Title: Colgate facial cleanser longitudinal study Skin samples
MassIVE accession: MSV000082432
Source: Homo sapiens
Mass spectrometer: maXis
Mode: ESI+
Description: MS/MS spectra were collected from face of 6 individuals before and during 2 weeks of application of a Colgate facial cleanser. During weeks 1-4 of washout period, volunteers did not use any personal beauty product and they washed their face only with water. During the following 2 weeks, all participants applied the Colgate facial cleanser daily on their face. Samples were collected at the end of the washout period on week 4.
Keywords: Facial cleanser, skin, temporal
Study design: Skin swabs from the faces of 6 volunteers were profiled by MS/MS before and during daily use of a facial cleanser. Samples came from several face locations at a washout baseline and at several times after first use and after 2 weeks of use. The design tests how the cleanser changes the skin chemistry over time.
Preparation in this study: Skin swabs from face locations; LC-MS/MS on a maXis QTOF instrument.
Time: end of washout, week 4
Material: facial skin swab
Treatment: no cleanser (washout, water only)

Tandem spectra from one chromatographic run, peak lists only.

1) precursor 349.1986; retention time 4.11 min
(101.057) 6; (120.082) 7; (133.055) 4; (158.125) 5; (163.067) 4; (173.096) 5; (181.048) 5; (185.128) 6; (187.116) 6; (191.108) 4; (193.053) 7; (205.074) 5; (205.158) 5; (211.136) 6; (223.130) 5; (233.176) 8; (291.169) 6; (293.170) 5; (296.206) 6; (304.137) 6; (308.182) 4; (309.054) 5; (333.167) 4; (333.299) 5; (347.179) 11; (347.210) 6; (347.253) 4; (349.196) 100

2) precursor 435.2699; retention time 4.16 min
(152.072) 4; (163.103) 3; (169.123) 3; (177.982) 4; (181.077) 3; (189.092) 3; (215.024) 4; (217.097) 3; (220.085) 4; (223.059) 3; (229.093) 3; (249.069) 3; (258.192) 3; (273.162) 3; (291.185) 6; (292.196) 5; (319.117) 4; (319.153) 11; (321.174) 3; (335.179) 6; (374.226) 3; (402.258) 4; (416.259) 5; (417.267) 15; (419.284) 3; (433.223) 15; (433.257) 10; (435.271) 100

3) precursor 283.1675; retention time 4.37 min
(95.085) 4; (107.047) 72; (108.054) 4; (137.058) 4; (147.074) 4; (149.051) 2; (183.034) 4; (185.101) 3; (189.126) 16; (189.177) 4; (197.111) 3; (204.102) 3; (207.140) 3; (227.045) 3; (232.041) 4; (237.147) 3; (241.779) 2; (246.184) 3; (248.230) 2; (257.136) 4; (263.161) 2; (265.145) 4; (265.179) 3; (266.148) 3; (267.048) 3; (275.130) 4; (281.136) 2; (283.165) 100

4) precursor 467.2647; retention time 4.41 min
(85.064) 19; (99.043) 39; (109.071) 19; (165.093) 20; (182.159) 17; (189.135) 21; (213.088) 17; (225.107) 31; (227.098) 18; (238.142) 19; (263.129) 18; (267.163) 18; (301.176) 22; (315.129) 20; (319.189) 18; (323.145) 24; (332.072) 20; (345.206) 17; (350.209) 18; (351.216) 35; (364.213) 21; (370.129) 20; (370.187) 17; (449.269) 20; (449.305) 26; (457.217) 19; (465.256) 88; (467.265) 100

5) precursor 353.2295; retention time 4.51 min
(97.064) 4; (99.081) 4; (105.060) 4; (136.123) 5; (143.107) 4; (163.142) 4; (184.072) 4; (189.106) 4; (205.128) 4; (235.098) 4; (236.234) 5; (242.104) 4; (275.198) 4; (295.187) 4; (299.204) 3; (308.129) 5; (311.119) 4; (311.221) 4; (315.195) 4; (329.134) 5; (333.159) 5; (336.253) 4; (337.161) 5; (346.240) 4; (351.128) 4; (351.179) 14; (351.215) 67; (353.229) 100

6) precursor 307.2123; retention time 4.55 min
(119.089) 23; (131.085) 44; (137.061) 41; (153.002) 56; (159.113) 28; (161.095) 27; (171.011) 100; (173.010) 43; (175.130) 33; (199.088) 33; (201.022) 24; (203.076) 29; (206.121) 27; (206.976) 20; (211.006) 31; (221.157) 30; (239.115) 52; (240.113) 21; (241.125) 28; (241.158) 27; (245.149) 28; (251.180) 32; (252.204) 33; (262.076) 25; (262.185) 34; (273.146) 30; (275.047) 22; (305.216) 42

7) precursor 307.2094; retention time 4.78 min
(107.081) 17; (111.120) 16; (119.087) 15; (121.017) 12; (127.074) 14; (137.004) 10; (147.074) 11; (153.000) 15; (171.014) 28; (175.074) 12; (176.085) 13; (179.142) 11; (223.110) 12; (225.109) 20; (239.037) 14; (239.113) 28; (242.074) 12; (247.112) 11; (249.097) 13; (273.243) 12; (281.122) 14; (289.179) 26; (289.214) 18; (290.185) 11; (291.198) 14; (305.143) 13; (305.177) 13; (307.211) 100

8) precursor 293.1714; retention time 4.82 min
(92.057) 45; (93.063) 57; (107.085) 100; (109.103) 79; (117.839) 15; (123.047) 70; (135.114) 35; (149.092) 54; (155.102) 18; (166.125) 58; (177.159) 23; (182.924) 55; (193.119) 52; (199.146) 41; (200.027) 53; (210.205) 16; (211.131) 24; (222.074) 38; (230.198) 31; (237.119) 21; (247.074) 34; (252.161) 29; (252.964) 23; (269.994) 47; (273.189) 38; (277.114) 25; (277.193) 83; (291.121) 29

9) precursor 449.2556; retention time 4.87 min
(99.043) 46; (101.064) 34; (105.073) 32; (123.082) 35; (125.094) 59; (141.088) 25; (159.124) 23; (171.098) 25; (171.110) 24; (176.068) 34; (182.110) 29; (184.073) 24; (201.163) 52; (211.112) 24; (212.063) 27; (219.102) 32; (233.106) 34; (243.100) 25; (257.195) 25; (280.161) 24; (291.164) 38; (368.044) 28; (414.301) 24; (431.248) 27; (433.288) 32; (447.233) 61; (447.281) 100; (447.335) 40

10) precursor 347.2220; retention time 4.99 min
(95.090) 71; (123.083) 88; (140.140) 54; (159.117) 60; (174.986) 56; (207.088) 57; (217.144) 68; (228.191) 66; (233.111) 38; (237.184) 68; (248.201) 62; (249.185) 62; (255.143) 59; (257.082) 88; (271.147) 65; (274.068) 61; (285.101) 40; (286.116) 98; (305.943) 100; (307.201) 39; (312.257) 46; (313.188) 92; (317.114) 38; (327.068) 41; (328.308) 48; (330.165) 52; (345.203) 98; (345.276) 45

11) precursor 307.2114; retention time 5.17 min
(97.067) 37; (99.045) 42; (113.098) 32; (121.100) 29; (137.009) 49; (149.102) 35; (153.999) 41; (159.112) 35; (169.086) 41; (171.013) 41; (172.011) 52; (189.106) 43; (202.183) 35; (215.049) 31; (217.078) 26; (223.121) 29; (224.116) 40; (232.882) 33; (233.117) 49; (234.115) 35; (239.118) 59; (256.936) 25; (265.139) 37; (267.118) 29; (289.139) 29; (289.184) 59; (291.197) 100; (305.173) 32

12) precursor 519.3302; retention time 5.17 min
(107.083) 11; (127.072) 15; (160.076) 12; (193.010) 14; (237.218) 10; (239.120) 11; (263.120) 12; (271.131) 11; (279.162) 12; (283.178) 10; (284.099) 14; (290.931) 12; (295.079) 12; (305.142) 25; (309.164) 10; (333.206) 11; (361.198) 29; (361.229) 12; (404.249) 16; (418.268) 13; (456.101) 10; (463.317) 13; (478.310) 14; (501.326) 20; (516.301) 13; (517.274) 44; (517.313) 36; (519.331) 100

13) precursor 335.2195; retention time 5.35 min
(107.087) 5; (150.108) 6; (152.976) 8; (159.116) 2; (161.094) 7; (167.065) 4; (168.049) 2; (171.125) 12; (191.105) 7; (194.074) 6; (207.110) 8; (211.101) 8; (213.112) 5; (250.184) 5; (258.190) 2; (259.789) 2; (261.212) 3; (275.151) 4; (283.021) 4; (290.183) 4; (302.205) 2; (309.173) 4; (316.114) 6; (317.202) 5; (319.235) 8; (333.162) 6; (333.205) 9; (335.216) 100

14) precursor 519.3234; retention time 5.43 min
(83.084) 11; (85.065) 13; (97.065) 12; (99.042) 10; (105.034) 9; (119.087) 11; (139.079) 9; (144.108) 10; (153.096) 9; (155.105) 9; (177.127) 9; (179.143) 11; (227.146) 9; (240.105) 10; (240.140) 10; (255.177) 10; (289.179) 9; (317.170) 10; (337.110) 12; (363.211) 9; (393.219) 11; (465.307) 12; (483.325) 11; (497.067) 10; (517.286) 20; (517.322) 30; (517.387) 10; (519.327) 100

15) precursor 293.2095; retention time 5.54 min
(100.032) 2; (110.103) 8; (148.975) 2; (155.110) 6; (187.106) 7; (190.154) 2; (193.123) 5; (203.140) 4; (217.116) 5; (233.190) 8; (251.128) 4; (261.177) 4; (274.178) 4; (277.205) 14; (277.234) 10; (293.207) 100

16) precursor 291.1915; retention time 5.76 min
(123.011) 15; (142.124) 19; (183.137) 15; (213.176) 14; (215.190) 5; (219.013) 12; (221.924) 4; (231.218) 15; (251.164) 8; (263.115) 12; (274.220) 13; (291.190) 100

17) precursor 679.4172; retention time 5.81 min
(184.074) 2; (218.091) 2; (227.133) 2; (237.104) 2; (253.146) 3; (281.138) 2; (294.207) 2; (313.189) 3; (338.108) 2; (365.132) 2; (375.256) 2; (381.218) 2; (394.213) 2; (409.217) 2; (437.238) 2; (455.318) 2; (489.293) 3; (491.312) 10; (492.315) 7; (493.300) 2; (515.310) 3; (532.263) 2; (599.412) 2; (621.349) 2; (659.339) 2; (662.417) 2; (677.376) 16; (679.417) 100

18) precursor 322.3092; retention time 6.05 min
(120.086) 14; (154.060) 4; (159.117) 17; (171.138) 16; (187.046) 10; (193.130) 22; (195.118) 9; (241.208) 11; (245.227) 13; (257.078) 14; (258.734) 4; (264.237) 13; (275.201) 8; (277.180) 13; (285.210) 9; (303.160) 5; (304.234) 12; (305.247) 17; (320.212) 11; (322.309) 100

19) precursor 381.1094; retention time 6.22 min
(109.101) 16; (113.056) 10; (135.082) 14; (171.119) 12; (184.081) 7; (233.186) 7; (235.136) 9; (239.035) 9; (253.068) 7; (263.204) 6; (275.157) 12; (275.204) 12; (282.266) 9; (297.201) 6; (303.172) 11; (309.153) 6; (314.096) 7; (321.242) 6; (323.254) 7; (345.290) 9; (351.294) 6; (358.175) 7; (359.221) 6; (363.311) 6; (379.179) 6; (379.235) 7; (379.271) 6; (381.113) 100

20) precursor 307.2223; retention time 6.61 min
(107.083) 49; (123.082) 50; (132.105) 33; (135.114) 37; (147.086) 61; (148.117) 30; (153.007) 39; (157.097) 63; (163.108) 40; (167.140) 41; (169.103) 49; (171.013) 84; (209.151) 34; (211.089) 34; (223.119) 75; (224.116) 29; (229.115) 28; (239.110) 100; (253.219) 43; (256.866) 31; (261.217) 25; (267.168) 36; (267.788) 19; (283.156) 50; (289.169) 28; (291.151) 33; (305.206) 60; (305.251) 82

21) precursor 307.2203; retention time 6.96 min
(85.065) 5; (95.093) 2; (147.118) 3; (153.001) 9; (153.089) 6; (156.016) 6; (157.108) 4; (171.011) 10; (189.124) 5; (203.172) 6; (204.187) 5; (213.168) 5; (223.123) 6; (239.119) 5; (245.224) 4; (259.233) 4; (271.169) 6; (272.043) 6; (285.072) 7; (287.233) 5; (288.189) 4; (289.209) 3; (289.242) 5; (291.195) 4; (291.233) 3; (305.211) 5; (305.246) 4; (307.222) 100

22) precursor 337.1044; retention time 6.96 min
(145.098) 3; (146.988) 6; (148.989) 3; (164.119) 5; (177.127) 4; (199.170) 3; (215.039) 4; (224.146) 5; (243.029) 3; (245.098) 5; (245.193) 4; (293.206) 3; (295.212) 4; (295.234) 6; (295.271) 3; (312.166) 4; (313.144) 16; (314.151) 5; (315.139) 4; (315.178) 4; (319.150) 3; (320.061) 4; (320.228) 5; (335.151) 5; (335.186) 4; (335.228) 8; (335.257) 5; (337.104) 100

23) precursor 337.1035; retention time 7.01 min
(100.083) 8; (144.107) 11; (147.119) 6; (149.093) 9; (161.033) 9; (179.105) 4; (193.121) 86; (194.125) 23; (207.086) 9; (207.147) 9; (245.177) 6; (247.205) 6; (248.132) 7; (258.223) 6; (261.220) 9; (275.196) 8; (279.228) 10; (291.196) 17; (292.193) 14; (299.241) 9; (306.256) 6; (313.143) 20; (315.185) 10; (321.175) 8; (335.196) 5; (335.253) 16; (335.309) 15; (337.104) 100

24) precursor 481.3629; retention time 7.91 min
(85.029) 5; (132.102) 5; (134.091) 9; (137.129) 5; (140.152) 6; (163.111) 8; (163.147) 9; (176.073) 9; (181.121) 6; (185.126) 5; (190.095) 5; (209.119) 6; (221.131) 6; (223.092) 5; (225.107) 6; (238.260) 6; (240.159) 8; (263.236) 5; (309.164) 5; (363.282) 7; (419.365) 6; (422.340) 7; (438.184) 7; (447.293) 5; (451.372) 5; (463.426) 7; (479.343) 27; (481.361) 100

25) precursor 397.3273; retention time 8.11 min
(139.112) 4; (162.051) 8; (180.148) 5; (186.132) 4; (189.172) 6; (191.006) 7; (199.069) 5; (207.094) 3; (217.150) 3; (219.207) 4; (223.140) 6; (239.174) 3; (248.179) 2; (253.107) 4; (287.118) 5; (314.204) 3; (325.137) 7; (328.875) 2; (335.211) 5; (368.132) 2; (371.208) 4; (377.283) 4; (379.316) 4; (380.384) 5; (395.232) 3; (395.315) 4; (395.346) 4; (397.327) 100

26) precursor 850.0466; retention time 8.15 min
(99.082) 10; (227.926) 14; (245.933) 20; (247.932) 10; (273.917) 12; (315.197) 12; (318.922) 17; (365.149) 11; (369.022) 11; (388.986) 12; (408.246) 11; (411.947) 11; (425.199) 11; (431.942) 21; (469.303) 15; (499.260) 12; (505.335) 19; (535.367) 10; (552.016) 10; (563.953) 17; (655.976) 13; (675.981) 23; (676.982) 13; (734.465) 12; (807.999) 100; (808.993) 38; (831.617) 10; (850.046) 34

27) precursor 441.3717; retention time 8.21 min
(97.103) 17; (109.099) 21; (127.070) 19; (147.113) 19; (157.085) 24; (173.077) 24; (177.128) 24; (179.063) 19; (187.142) 20; (193.083) 19; (213.160) 21; (215.177) 30; (233.152) 18; (237.020) 20; (244.193) 32; (264.266) 19; (277.209) 19; (285.264) 22; (287.236) 47; (309.125) 19; (323.207) 20; (338.230) 25; (341.203) 17; (354.144) 20; (393.191) 17; (405.132) 17; (421.375) 18; (441.367) 100

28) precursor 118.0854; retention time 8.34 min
(118.085) 100; (118.111) 22

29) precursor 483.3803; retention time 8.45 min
(91.053) 12; (101.059) 9; (129.058) 12; (160.115) 15; (161.061) 13; (163.072) 13; (179.066) 12; (183.102) 12; (191.109) 16; (193.119) 11; (211.132) 100; (211.158) 14; (212.136) 24; (216.053) 10; (226.214) 12; (227.202) 11; (237.128) 15; (241.072) 12; (255.228) 16; (270.169) 12; (271.107) 13; (296.255) 13; (313.154) 12; (351.187) 12; (353.182) 10; (463.358) 12; (481.368) 18; (483.375) 35

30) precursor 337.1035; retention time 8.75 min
(96.091) 7; (112.117) 5; (123.112) 2; (123.157) 2; (124.087) 6; (142.123) 7; (157.160) 2; (165.098) 8; (179.078) 5; (180.103) 6; (192.085) 3; (205.079) 5; (223.103) 8; (229.765) 2; (249.108) 6; (262.990) 9; (265.112) 6; (275.190) 6; (278.153) 5; (281.140) 4; (289.257) 5; (319.123) 5; (321.306) 5; (335.175) 5; (335.210) 5; (335.260) 3; (337.104) 100

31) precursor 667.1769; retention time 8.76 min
(123.116) 14; (160.960) 26; (175.138) 10; (184.069) 10; (189.127) 13; (197.097) 12; (211.174) 11; (261.213) 12; (299.069) 15; (303.027) 17; (329.149) 13; (333.197) 11; (359.032) 46; (360.034) 12; (373.089) 18; (403.961) 11; (407.371) 10; (429.090) 28; (430.088) 26; (432.094) 13; (458.140) 12; (628.546) 13; (644.581) 11; (651.463) 15; (664.501) 12; (664.546) 26; (665.445) 19; (665.528) 100

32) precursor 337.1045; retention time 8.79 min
(97.099) 10; (109.095) 4; (111.120) 10; (175.141) 9; (195.123) 11; (201.868) 3; (297.083) 8; (319.334) 6; (321.301) 2; (322.328) 8; (335.181) 11; (335.210) 12; (337.109) 100

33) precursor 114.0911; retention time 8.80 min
(113.963) 13; (114.091) 100; (114.126) 14

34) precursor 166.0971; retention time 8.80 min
(125.081) 23; (166.098) 100

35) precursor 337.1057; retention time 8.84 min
(111.081) 3; (140.989) 2; (193.155) 2; (197.072) 3; (205.151) 4; (206.162) 1; (206.200) 4; (221.111) 6; (250.150) 4; (276.006) 1; (277.213) 4; (277.248) 2; (281.142) 4; (290.178) 2; (295.165) 3; (321.309) 8; (335.107) 4; (335.144) 3; (335.181) 11; (335.220) 8; (337.105) 100

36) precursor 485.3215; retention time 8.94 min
(87.042) 10; (115.072) 12; (125.067) 10; (125.089) 10; (136.054) 13; (165.122) 15; (173.147) 9; (174.102) 11; (194.196) 9; (201.163) 8; (221.111) 7; (221.146) 10; (251.082) 9; (276.131) 10; (328.141) 9; (353.192) 9; (367.206) 14; (369.152) 10; (377.811) 12; (449.259) 10; (463.165) 7; (465.354) 10; (465.376) 9; (466.447) 8; (482.390) 8; (483.248) 15; (483.398) 21; (485.322) 100

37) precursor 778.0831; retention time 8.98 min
(103.076) 4; (113.067) 5; (123.074) 3; (177.126) 5; (225.928) 5; (235.976) 4; (237.108) 3; (249.148) 4; (341.206) 4; (355.083) 4; (357.074) 4; (371.101) 4; (419.250) 3; (429.954) 7; (448.292) 4; (449.953) 7; (461.359) 4; (561.979) 6; (581.966) 5; (693.989) 100; (694.986) 7; (732.597) 3; (736.032) 12; (774.566) 4; (775.542) 9; (775.591) 7; (776.572) 5; (778.080) 27

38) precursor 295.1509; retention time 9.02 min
(93.068) 12; (99.041) 27; (99.078) 5; (101.063) 29; (155.105) 10; (179.066) 20; (179.144) 22; (195.093) 6; (196.108) 17; (237.111) 26; (238.113) 23; (277.136) 24; (293.168) 17; (295.153) 100

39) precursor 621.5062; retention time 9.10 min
(115.110) 40; (117.091) 83; (173.153) 83; (175.132) 59; (228.904) 17; (229.931) 17; (233.175) 81; (245.942) 43; (246.923) 25; (248.913) 18; (269.937) 60; (274.925) 26; (287.943) 21; (289.942) 29; (291.220) 18; (349.965) 24; (351.957) 30; (352.940) 22; (353.954) 30; (393.971) 51; (408.291) 17; (475.990) 17; (477.983) 17; (540.006) 75; (558.017) 50; (619.372) 26; (619.457) 24; (621.508) 100

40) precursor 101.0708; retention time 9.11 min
(76.142) 8; (101.067) 100

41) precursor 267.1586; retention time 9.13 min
(111.110) 10; (123.080) 12; (155.069) 14; (168.104) 17; (196.098) 10; (209.111) 11; (231.137) 7; (267.155) 100

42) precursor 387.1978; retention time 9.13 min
(123.037) 13; (137.054) 8; (151.111) 15; (160.081) 9; (174.175) 16; (176.990) 12; (191.102) 16; (196.106) 15; (209.087) 12; (213.124) 11; (223.072) 9; (224.069) 9; (253.105) 16; (255.125) 16; (257.150) 9; (258.122) 12; (281.055) 13; (311.007) 14; (328.142) 14; (329.156) 20; (349.154) 12; (355.079) 9; (359.071) 8; (385.187) 25; (385.251) 19; (385.293) 30; (385.350) 9; (387.195) 100

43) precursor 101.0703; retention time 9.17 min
(83.045) 5; (92.938) 20; (101.071) 100

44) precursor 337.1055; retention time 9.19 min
(101.062) 4; (110.110) 6; (115.079) 5; (123.081) 3; (125.018) 3; (170.188) 4; (181.082) 4; (191.147) 3; (195.176) 3; (233.208) 3; (234.127) 4; (235.087) 3; (236.193) 4; (249.112) 4; (258.031) 2; (259.310) 2; (261.192) 5; (280.129) 6; (303.303) 5; (314.043) 3; (319.184) 4; (321.312) 5; (333.968) 2; (335.119) 5; (335.167) 8; (335.203) 10; (335.239) 8; (337.106) 100

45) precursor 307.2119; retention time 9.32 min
(97.865) 5; (111.079) 18; (121.014) 20; (137.011) 25; (155.015) 13; (171.016) 68; (173.082) 11; (193.153) 12; (203.124) 13; (203.158) 5; (204.143) 20; (215.130) 10; (218.200) 16; (223.125) 30; (233.232) 19; (239.109) 9; (244.111) 12; (249.114) 17; (249.144) 15; (254.065) 5; (305.161) 11; (307.216) 100

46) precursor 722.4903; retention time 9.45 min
(95.085) 10; (115.068) 9; (137.966) 12; (157.122) 9; (175.132) 14; (229.087) 11; (255.230) 16; (297.279) 66; (298.283) 25; (321.206) 10; (327.085) 34; (328.078) 10; (363.187) 17; (383.146) 21; (384.140) 18; (390.266) 9; (439.205) 62; (440.196) 14; (467.296) 10; (495.265) 78; (496.264) 15; (551.335) 37; (552.328) 17; (607.392) 45; (608.395) 24; (663.454) 100; (664.454) 75; (665.462) 9

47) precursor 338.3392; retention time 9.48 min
(93.069) 53; (99.116) 56; (102.067) 100; (123.072) 73; (167.103) 52; (191.177) 47; (195.097) 51; (197.192) 71; (239.130) 53; (255.192) 57; (256.291) 20; (275.295) 83; (277.212) 37; (283.196) 41; (293.091) 46; (303.194) 52; (321.176) 59; (321.274) 14; (336.190) 50

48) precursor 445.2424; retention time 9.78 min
(95.091) 22; (99.043) 23; (109.099) 18; (124.084) 13; (132.091) 16; (133.096) 20; (137.050) 17; (189.014) 6; (209.128) 22; (223.067) 20; (255.124) 29; (265.821) 6; (275.171) 21; (343.000) 15; (357.244) 11; (359.036) 17; (360.036) 4; (364.658) 6; (370.407) 4; (372.879) 6; (413.174) 14; (425.392) 13; (432.058) 10; (443.208) 13; (443.283) 8; (443.315) 9; (443.333) 11; (445.241) 100

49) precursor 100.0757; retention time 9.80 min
(77.876) 3; (100.076) 100

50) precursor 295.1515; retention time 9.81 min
(124.085) 11; (135.116) 13; (150.098) 10; (153.089) 10; (173.138) 10; (179.067) 14; (201.159) 8; (211.133) 8; (219.179) 5; (223.093) 14; (234.153) 16; (237.110) 11; (238.731) 2; (250.118) 7; (253.082) 9; (253.974) 10; (259.171) 8; (261.230) 14; (275.157) 13; (277.228) 11; (283.757) 2; (293.162) 6; (293.207) 7; (295.150) 100

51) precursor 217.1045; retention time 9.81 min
(94.959) 5; (96.045) 13; (118.088) 18; (171.136) 6; (173.163) 5; (194.166) 5; (198.122) 8; (217.103) 100
